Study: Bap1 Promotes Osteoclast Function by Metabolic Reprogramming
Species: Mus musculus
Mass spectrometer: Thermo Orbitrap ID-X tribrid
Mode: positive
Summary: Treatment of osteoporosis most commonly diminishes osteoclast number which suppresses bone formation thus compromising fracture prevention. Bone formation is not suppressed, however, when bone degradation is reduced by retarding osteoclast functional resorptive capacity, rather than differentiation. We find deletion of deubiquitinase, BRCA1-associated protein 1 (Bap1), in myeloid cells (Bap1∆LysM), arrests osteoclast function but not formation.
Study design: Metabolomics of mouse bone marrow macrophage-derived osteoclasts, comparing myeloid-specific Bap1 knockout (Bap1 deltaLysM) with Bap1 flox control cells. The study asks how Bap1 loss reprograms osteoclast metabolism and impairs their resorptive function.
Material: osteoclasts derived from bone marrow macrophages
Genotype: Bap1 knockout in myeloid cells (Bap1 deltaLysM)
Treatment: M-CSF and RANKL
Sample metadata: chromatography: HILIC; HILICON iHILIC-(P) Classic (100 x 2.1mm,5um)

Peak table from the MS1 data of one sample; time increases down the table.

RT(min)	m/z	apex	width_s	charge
8.34	141.091	6.7e3	64	-
8.34	412.950	6.0e3	9	-
8.37	375.224	7.6e4	8	-
8.37	188.116	3.4e4	9	-
8.37	164.067	1.1e4	11	-
8.37	289.980	8.1e3	11	-
8.37	213.095	4.6e3	13	-
8.40	444.032	4.5e4	9	-
8.40	606.085	3.2e4	8	-
8.40	712.363	1.9e4	11	-
8.40	365.049	1.8e4	8	-
8.40	419.560	6.4e3	9	-
8.43	575.133	2.8e4	9	-
8.43	226.155	1.9e4	11	-
8.43	392.551	1.9e4	9	3
8.43	484.976	1.4e4	9	-
8.43	712.077	1.3e4	9	-
8.43	306.075	1.1e4	9	-
8.43	89.071	7.7e3	41	-
8.43	124.084	5.9e3	75	-
8.46	552.845	1.7e4	87	-
8.46	80.049	5.8e3	147	-
8.50	726.845	1.2e4	43	-
8.50	468.525	1.1e4	11	-
8.50	135.092	5.1e3	53	-
8.53	528.899	3.4e4	95	-
8.53	113.107	7.5e3	96	-
8.53	468.776	7.1e3	11	-
8.56	105.104	6.8e4	13	-
8.56	104.101	2.0e4	11	-
8.56	159.149	1.3e4	7	-
8.56	104.075	1.1e4	11	-
8.56	705.936	1.1e4	21	-
8.56	104.116	9.0e3	17	-
8.56	104.122	6.6e3	15	-
8.56	284.122	6.1e3	15	-
8.56	104.081	6.0e3	9	-
8.56	187.108	4.6e3	24	-
8.56	283.175	4.6e3	26	-
8.59	132.077	1.3e5	13	-
